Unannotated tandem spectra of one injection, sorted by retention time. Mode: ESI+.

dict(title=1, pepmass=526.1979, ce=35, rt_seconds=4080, peakList=[(167.0395,14),(176.9226,7),(234.1501,10),(266.9190,6),(268.3008,12),(299.0552,8),(301.2495,6),(302.2530,5),(310.2112,9),(312.1310,9),(326.7232,14),(352.8899,13),(353.9306,12),(355.7875,11),(364.3453,7),(369.1078,11),(394.0423,6),(395.2097,13),(407.3741,16),(423.6573,10),(437.9452,11),(440.3937,9),(450.2103,32),(452.3505,29),(459.0136,7),(465.4550,23),(466.5714,20),(475.3434,12),(481.3758,6),(490.7474,27),(498.0663,11),(508.2391,100),(510.3173,8)])

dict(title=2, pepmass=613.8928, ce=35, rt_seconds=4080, peakList=[(179.1740,16),(223.1801,25),(265.0152,31),(268.7847,20),(295.2425,44),(316.9894,15),(352.3801,30),(365.2378,41),(367.1529,26),(407.0511,16),(409.4164,34),(419.4874,26),(421.1769,48),(423.4100,34),(425.3621,52),(429.1808,21),(438.2912,25),(441.3708,43),(453.6931,36),(465.2802,16),(470.9910,23),(481.3418,40),(483.1486,71),(495.4351,41),(498.1548,20),(499.1280,22),(511.3633,18),(525.4115,39),(539.4868,29),(555.4102,51),(568.2210,20),(569.3641,38),(581.7452,24),(582.8347,74),(595.2089,65),(596.1729,100)])

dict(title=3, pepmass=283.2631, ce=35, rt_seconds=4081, peakList=[(93.1106,3),(94.9618,13),(96.9176,5),(105.0840,3),(108.8845,13),(120.9975,12),(123.0280,17),(135.0450,11),(137.0605,10),(139.0092,3),(143.1456,4),(149.1961,8),(151.1102,5),(155.0620,5),(162.9673,7),(164.9095,5),(167.1378,3),(168.9196,9),(172.9469,5),(177.0486,4),(181.1047,4),(185.2283,3),(193.1339,4),(195.1136,5),(207.1552,3),(209.2187,9),(225.0779,10),(237.2160,4),(239.2710,3),(241.0218,4),(242.0744,3),(247.1422,38),(265.1966,100),(267.1309,20),(268.1898,5),(274.0262,4)])

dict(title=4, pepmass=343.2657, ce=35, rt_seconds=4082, peakList=[(307.1183,3),(325.2663,100)])

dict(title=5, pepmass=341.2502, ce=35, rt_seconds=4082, peakList=[(109.0774,2),(121.0172,3),(135.1039,3),(209.0771,2),(247.1604,4),(295.1815,2),(305.2598,4),(323.2160,100),(324.0873,2)])

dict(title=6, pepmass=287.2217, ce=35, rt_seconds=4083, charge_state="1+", peakList=[(98.9421,6),(115.0663,3),(124.0795,3),(124.9396,13),(135.1335,2),(137.0591,7),(174.8845,20),(177.1053,3),(187.1227,7),(188.9296,7),(193.0875,3),(201.7992,2),(203.1330,5),(210.1660,3),(213.0732,4),(222.8551,8),(224.9405,12),(227.1877,9),(229.1188,2),(231.0103,100),(242.1930,4),(246.0168,3),(251.2973,8),(255.2004,43),(259.2717,4),(269.2435,67),(270.2229,9),(271.1304,3),(273.1751,4)])

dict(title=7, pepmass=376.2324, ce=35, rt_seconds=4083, peakList=[(112.9995,15),(123.1552,3),(139.0056,4),(140.9601,2),(148.9783,4),(152.9982,4),(165.1353,4),(167.0882,3),(169.0435,5),(174.1235,4),(182.8294,3),(244.1310,3),(249.1982,3),(258.9693,3),(265.2130,3),(269.1660,8),(283.0690,2),(300.8046,8),(314.2529,5),(316.2188,8),(317.0185,3),(318.1921,5),(327.0921,9),(330.4066,6),(331.1393,5),(332.8401,4),(334.3338,5),(334.9548,7),(336.3790,6),(337.0770,4),(340.6624,9),(345.9518,6),(347.1821,5),(358.4170,100),(359.2334,38),(366.7506,4)])

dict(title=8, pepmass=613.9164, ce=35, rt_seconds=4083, peakList=[(195.7902,12),(211.1266,17),(214.2582,10),(250.2469,13),(253.0030,15),(288.7555,26),(291.1704,12),(300.1412,25),(307.2507,15),(312.0425,10),(327.1044,11),(349.2333,26),(353.3141,19),(357.2015,24),(360.9113,23),(365.2288,24),(369.4212,14),(392.3462,34),(439.4803,19),(467.4193,46),(468.2345,12),(470.4070,19),(479.3966,28),(483.2944,85),(489.4202,17),(499.3499,36),(522.4265,25),(539.7221,11),(558.2219,18),(560.0705,18),(568.2938,43),(570.3187,16),(578.1354,55),(591.6902,17),(595.6782,100),(597.4194,16)])

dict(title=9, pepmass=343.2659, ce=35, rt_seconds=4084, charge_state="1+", peakList=[(307.2476,4),(325.2055,100)])

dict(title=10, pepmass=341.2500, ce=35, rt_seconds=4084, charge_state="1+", peakList=[(120.9940,4),(134.9575,2),(149.0466,3),(157.0462,2),(160.9405,4),(168.9501,2),(305.2238,3),(323.2409,100)])

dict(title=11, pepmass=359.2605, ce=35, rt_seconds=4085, peakList=[(227.0421,2),(229.0620,2),(237.0482,3),(251.1566,6),(299.2297,3),(300.0130,2),(318.1810,3),(323.2993,15),(325.0684,3),(331.0971,3),(341.1266,100),(350.2548,2)])

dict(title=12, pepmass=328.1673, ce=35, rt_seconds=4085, peakList=[(129.0030,5),(130.9999,3),(137.0484,3),(141.0771,3),(142.8645,7),(165.1122,3),(182.9554,2),(199.1701,3),(213.0778,8),(223.2661,2),(227.0905,4),(241.2028,2),(242.1870,2),(249.0882,3),(250.1532,5),(250.9619,2),(252.0589,3),(265.0540,4),(267.2906,3),(268.8674,5),(281.1997,4),(282.3165,6),(283.3530,4),(287.1069,4),(291.0354,5),(292.1256,5),(293.2465,9),(297.3047,5),(309.1335,100),(310.2385,94),(311.1230,29)])

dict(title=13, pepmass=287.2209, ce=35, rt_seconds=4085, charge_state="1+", peakList=[(99.1172,6),(116.9713,2),(123.1303,2),(125.0518,12),(136.1273,2),(160.8148,3),(163.0933,2),(169.0344,2),(169.8231,2),(174.8438,15),(181.1600,12),(184.9872,6),(187.1478,13),(188.9505,12),(201.1575,3),(203.0558,6),(213.1455,6),(217.1194,5),(222.9436,19),(225.0836,18),(227.0447,6),(229.0359,5),(231.1140,100),(241.9325,3),(246.0844,3),(250.9455,4),(255.1769,28),(256.1533,3),(259.7700,4),(265.1908,3),(269.3008,33),(273.0506,3)])

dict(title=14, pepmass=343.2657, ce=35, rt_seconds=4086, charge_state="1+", peakList=[(247.2748,2),(307.3489,4),(325.2330,100)])

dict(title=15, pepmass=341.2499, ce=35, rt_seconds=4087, peakList=[(108.9930,3),(120.9683,3),(135.0881,4),(149.1437,2),(183.0215,3),(305.2480,2),(323.1882,100)])

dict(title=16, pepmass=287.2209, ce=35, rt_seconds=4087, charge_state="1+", peakList=[(89.0750,4),(99.1042,2),(110.0723,3),(111.0187,9),(121.0795,5),(125.0465,5),(129.1368,4),(135.1101,4),(158.9260,9),(160.9813,8),(163.0467,7),(165.1572,3),(171.1893,4),(174.9095,38),(186.9807,9),(188.9890,12),(197.1602,12),(198.9400,9),(201.2351,3),(203.1185,4),(205.2036,5),(209.0927,3),(213.0875,5),(222.8008,10),(224.9475,37),(229.0810,12),(231.0926,97),(241.1266,8),(245.2841,6),(251.2263,5),(255.1626,61),(259.2922,10),(269.1766,100),(271.1191,5),(273.0005,8),(277.8835,4)])

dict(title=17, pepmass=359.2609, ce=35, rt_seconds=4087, peakList=[(135.0427,8),(150.9831,3),(163.0428,4),(170.9389,2),(183.0616,3),(187.0656,4),(191.0961,2),(225.0751,3),(227.0732,3),(228.8770,3),(251.2539,10),(262.0918,3),(265.1688,5),(271.1736,8),(287.0723,3),(297.0813,3),(301.2593,6),(327.3278,5),(331.3720,5),(334.8272,4),(341.1862,100),(342.0407,11)])

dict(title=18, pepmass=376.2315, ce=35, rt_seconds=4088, peakList=[(110.9001,11),(113.0684,4),(125.0931,5),(152.9883,8),(156.9691,23),(169.2102,10),(170.0031,6),(170.9877,8),(206.1011,5),(213.0763,8),(245.0287,4),(265.3100,5),(277.9493,11),(279.3423,15),(292.8526,11),(300.8014,6),(309.1817,12),(313.2806,29),(318.3463,8),(329.9456,18),(340.3115,48),(341.2110,39),(353.8208,17),(356.9469,9),(358.1981,100),(359.1598,87),(361.1695,29)])

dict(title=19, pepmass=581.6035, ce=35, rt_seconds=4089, peakList=[(242.9919,20),(260.8740,11),(295.1615,11),(303.1030,8),(316.9271,13),(323.1431,9),(353.3806,10),(357.2660,8),(365.2187,13),(375.3051,12),(377.0859,14),(379.1571,80),(391.2189,10),(392.9697,22),(403.4977,18),(409.3768,12),(410.8801,13),(431.2712,8),(435.4724,9),(441.4571,35),(463.2907,11),(475.2097,27),(493.2984,67),(502.9759,46),(508.4736,12),(519.6086,13),(521.2294,62),(523.4265,20),(525.2587,16),(527.5871,20),(535.5263,17),(536.3857,11),(545.7962,27),(553.1953,19),(563.2003,100),(564.2499,51)])

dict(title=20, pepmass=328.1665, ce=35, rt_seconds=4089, peakList=[(111.0586,7),(125.0302,2),(128.9063,8),(140.9110,2),(142.9388,8),(145.1042,3),(155.1236,6),(170.0834,2),(173.0737,3),(183.1166,3),(193.1651,2),(213.1184,8),(214.0169,3),(225.0907,3),(227.0789,6),(228.0335,3),(249.2188,8),(266.1340,2),(281.2607,7),(282.1341,4),(286.9237,3),(289.3507,4),(291.1790,6),(292.1743,6),(293.1041,7),(297.1891,4),(299.3107,6),(309.2361,100),(310.2628,72),(311.2184,25)])

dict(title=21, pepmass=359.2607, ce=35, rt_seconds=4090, peakList=[(136.9882,2),(146.9922,4),(150.9353,2),(173.0576,2),(209.2169,4),(217.2652,2),(231.2477,3),(243.1743,2),(251.2885,11),(253.1965,6),(260.2213,2),(271.0490,4),(285.0841,5),(290.6874,2),(312.1238,3),(321.1046,5),(324.2202,3),(328.0023,2),(341.2733,100),(343.3627,2)])

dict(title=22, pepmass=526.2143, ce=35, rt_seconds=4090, peakList=[(193.0579,20),(194.9560,67),(213.1297,38),(214.2632,10),(216.0536,24),(238.2465,22),(252.8675,17),(295.2849,27),(309.7244,12),(310.3792,33),(311.2617,17),(319.2330,8),(325.3881,15),(340.1501,38),(350.9387,31),(368.2032,10),(391.1131,11),(396.3163,17),(399.0274,24),(437.3041,15),(447.9297,10),(452.3829,32),(463.4681,19),(464.4540,15),(467.3246,16),(468.1110,27),(470.2648,16),(476.7968,8),(478.0258,22),(480.4575,14),(482.1237,14),(489.5767,10),(507.4622,53),(508.3538,100),(509.1625,20),(510.9924,11)])

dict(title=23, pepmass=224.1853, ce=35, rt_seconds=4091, peakList=[(178.0155,3),(179.9171,2),(182.8369,100),(200.8499,8),(206.2500,7),(207.1069,71),(208.0000,21),(210.0302,4)])

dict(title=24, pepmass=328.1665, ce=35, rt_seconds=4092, peakList=[(94.9299,3),(97.0688,4),(109.1302,3),(111.0378,3),(121.0296,2),(123.1585,8),(129.0162,7),(143.1156,3),(155.0187,3),(168.1038,2),(169.0827,4),(169.8008,3),(171.1077,3),(179.1323,3),(198.0284,3),(205.0951,3),(211.1055,3),(213.1165,6),(214.1144,3),(216.1839,3),(227.1784,8),(250.2705,5),(250.9441,3),(254.2544,2),(268.2381,3),(281.3513,6),(282.1541,3),(283.3092,2),(284.1357,3),(297.1765,8),(300.1235,4),(309.2088,92),(310.1832,100),(311.0908,38)])

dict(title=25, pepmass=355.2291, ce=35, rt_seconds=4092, peakList=[(243.1698,4),(267.1058,5),(313.3607,6),(313.9628,7),(319.1454,4),(337.2042,100)])

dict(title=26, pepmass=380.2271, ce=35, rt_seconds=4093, peakList=[(122.9938,10),(142.1850,5),(156.9107,8),(170.7932,3),(172.8977,5),(193.1052,3),(235.2330,2),(238.1437,2),(239.0014,6),(239.9940,7),(248.0258,8),(253.0864,4),(264.1033,7),(279.9983,3),(290.1568,3),(292.2816,10),(294.0562,4),(294.9576,3),(296.2508,7),(298.0964,3),(305.3777,3),(320.0330,5),(320.9165,4),(322.8670,5),(326.2860,3),(331.0306,3),(334.1057,2),(338.9333,4),(344.2668,6),(345.1865,8),(353.0860,5),(360.1120,4),(362.3257,100),(363.1940,21),(364.1214,3)])

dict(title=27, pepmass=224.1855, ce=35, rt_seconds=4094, peakList=[(178.0953,2),(182.8486,100),(200.7897,7),(207.0731,65),(208.0922,31)])

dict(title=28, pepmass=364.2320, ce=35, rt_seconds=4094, peakList=[(140.0854,4),(143.1334,5),(165.1872,3),(169.0066,3),(171.0336,4),(175.0735,5),(180.9826,6),(207.1310,4),(222.1346,3),(223.8297,3),(237.0906,2),(264.1165,2),(265.2620,4),(270.2668,6),(271.1306,6),(275.9306,3),(280.1461,4),(287.8921,5),(290.3225,2),(300.2414,7),(305.2404,5),(307.3685,12),(307.9696,4),(309.1212,3),(310.0986,4),(314.7376,8),(318.3114,4),(319.3061,3),(335.7273,19),(342.0172,2),(345.6704,2),(346.2849,100),(347.0223,20)])

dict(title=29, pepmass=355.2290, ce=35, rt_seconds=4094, peakList=[(159.1193,2),(237.1830,2),(243.1956,4),(267.1000,3),(313.2547,4),(313.9281,16),(319.2436,4),(327.2576,3),(337.2777,100)])

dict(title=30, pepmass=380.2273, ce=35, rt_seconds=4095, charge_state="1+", peakList=[(140.1613,4),(150.9439,8),(156.9124,3),(194.0859,7),(221.9694,8),(238.0406,4),(241.7570,3),(250.2452,4),(261.3049,6),(266.1973,6),(279.2852,5),(282.2687,9),(316.7192,3),(318.2333,5),(319.1903,10),(322.2929,8),(323.2592,3),(329.0621,2),(333.9424,9),(338.2946,3),(339.1824,12),(343.7181,4),(344.8032,9),(345.4170,4),(350.2141,2),(362.2595,100),(363.1429,37),(366.3252,7)])

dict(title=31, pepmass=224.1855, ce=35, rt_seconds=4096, peakList=[(178.2033,2),(182.8970,100),(196.0526,2),(200.8135,4),(206.9786,97),(208.1208,28),(210.0814,2)])

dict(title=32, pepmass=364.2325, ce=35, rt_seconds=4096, peakList=[(111.0872,4),(113.0731,6),(139.9776,7),(168.9865,5),(176.8992,5),(184.9051,2),(189.0961,5),(222.9879,6),(224.9221,3),(228.9132,4),(232.0784,6),(233.0495,2),(236.1435,3),(238.1977,2),(250.1796,5),(262.0784,3),(266.0245,4),(270.1796,2),(275.1029,3),(281.8162,4),(287.0541,4),(303.2651,3),(304.2724,6),(306.7390,5),(311.1098,3),(322.9070,8),(328.1359,5),(329.2606,9),(331.3781,4),(332.2299,6),(343.7466,9),(346.3142,100),(347.1815,18),(354.9937,10)])

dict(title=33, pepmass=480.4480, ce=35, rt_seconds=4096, peakList=[(159.1833,5),(167.0692,4),(169.1164,4),(179.1872,5),(238.2775,3),(270.2093,8),(274.2994,8),(286.8812,6),(287.7880,12),(307.2918,5),(308.2896,9),(309.2055,4),(321.2707,5),(323.2418,7),(337.6675,6),(350.3465,11),(357.2779,6),(366.1241,5),(369.2247,4),(381.3844,5),(392.7663,13),(402.8900,4),(406.2914,21),(408.3900,10),(416.3009,6),(417.1491,6),(419.9988,19),(421.3528,5),(422.1501,6),(425.7416,5),(436.9398,5),(439.0956,13),(441.7769,11),(444.3834,8),(462.3837,100),(463.3554,71)])

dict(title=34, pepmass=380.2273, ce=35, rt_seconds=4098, peakList=[(122.9668,8),(173.9254,3),(175.9633,4),(182.1966,4),(189.1762,6),(192.1715,7),(219.2681,3),(236.0316,6),(251.2570,3),(265.1017,3),(268.1258,3),(274.9007,2),(278.1449,4),(288.2465,7),(289.8739,2),(292.3075,6),(303.0750,7),(310.1173,3),(320.3842,9),(321.1740,3),(326.3024,6),(329.0880,3),(334.1278,14),(335.1733,6),(339.0740,6),(344.7532,3),(354.7251,4),(362.2734,100),(363.1117,52),(365.2870,9),(367.9384,5),(371.3476,3)])

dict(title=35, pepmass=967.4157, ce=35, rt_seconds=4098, peakList=[(949.3317,100)])

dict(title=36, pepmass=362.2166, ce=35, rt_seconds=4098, peakList=[(112.9669,11),(118.0767,3),(123.0707,6),(141.1230,10),(148.9194,3),(156.9463,5),(169.2206,7),(171.0221,4),(181.0873,3),(211.1409,5),(212.9805,4),(220.2136,8),(221.2210,5),(223.2830,5),(227.0870,2),(260.1590,2),(268.8974,8),(285.2718,7),(295.2085,2),(304.2733,3),(305.3568,3),(313.3536,7),(316.9327,6),(318.0693,6),(320.0286,13),(321.0032,8),(325.9026,3),(326.6648,4),(338.8921,8),(344.1203,100),(345.1815,40)])

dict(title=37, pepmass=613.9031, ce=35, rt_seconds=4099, peakList=[(236.1184,19),(247.9579,16),(249.0375,37),(269.0920,13),(278.9477,28),(296.1173,15),(307.0336,16),(309.3027,16),(311.0771,89),(325.0626,18),(339.4132,27),(344.1763,20),(351.3740,62),(393.2244,26),(398.8865,33),(425.2480,18),(426.1420,14),(427.4745,20),(439.3389,23),(461.3647,33),(469.0527,16),(470.0544,21),(481.2933,14),(506.5001,15),(508.3816,21),(530.4159,14),(539.5864,66),(542.3126,25),(553.6395,69),(566.9410,48),(569.3679,21),(577.3959,27),(582.3325,22),(591.0631,30),(595.5034,90),(596.4219,100)])

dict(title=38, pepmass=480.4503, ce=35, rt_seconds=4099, peakList=[(148.8144,13),(150.9540,7),(163.0269,12),(191.1389,11),(201.1551,9),(204.2269,17),(219.1529,9),(226.9378,10),(243.2281,22),(263.0293,14),(293.2038,8),(297.3603,8),(308.2914,14),(311.2401,20),(313.1615,10),(335.1636,22),(337.3707,11),(351.0382,9),(364.2425,9),(367.2291,7),(382.2142,9),(383.2714,9),(417.1993,17),(418.4383,11),(420.3814,16),(423.2003,12),(430.3143,8),(431.2925,21),(435.1145,18),(436.0772,21),(438.3291,11),(439.0321,16),(444.7363,9),(462.3424,95),(463.1273,100),(472.1553,8)])

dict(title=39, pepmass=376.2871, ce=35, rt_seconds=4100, peakList=[(127.0255,7),(138.9549,3),(165.0535,11),(180.8501,5),(183.1159,7),(186.9791,4),(216.0889,4),(235.0451,6),(235.9848,5),(239.0002,10),(241.1889,4),(243.1017,4),(246.1048,3),(257.0875,5),(258.3171,8),(259.2686,5),(270.7021,2),(272.8367,7),(279.1011,4),(288.2067,4),(292.2952,7),(292.9785,6),(305.0154,5),(311.1032,3),(312.3826,6),(316.1087,10),(317.2515,4),(320.2787,6),(326.4030,8),(331.3530,10),(334.7462,23),(336.4109,5),(341.0264,40),(348.3009,6),(358.2854,100),(359.1960,92)])

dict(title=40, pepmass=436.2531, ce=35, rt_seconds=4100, peakList=[(123.0854,5),(127.1140,5),(155.0564,16),(170.9454,6),(179.0584,6),(187.1738,5),(201.0588,6),(203.0508,17),(215.1139,20),(237.2462,10),(267.1771,9),(267.8514,5),(284.2108,13),(287.1579,9),(313.0479,12),(322.2636,8),(330.1645,7),(331.2394,6),(331.8907,7),(349.1352,9),(360.2200,8),(373.4297,20),(378.3402,12),(382.8785,26),(383.6550,8),(385.3701,6),(387.2169,47),(389.9110,7),(391.0945,21),(392.0967,11),(392.7308,11),(393.9138,7),(395.2618,15),(401.0185,31),(418.4434,100),(419.2417,71)])

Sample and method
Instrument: LTQ-FT (Thermo Fisher Scientific)
This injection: blank injection
Title: LC-MS analysis of parsley
Repository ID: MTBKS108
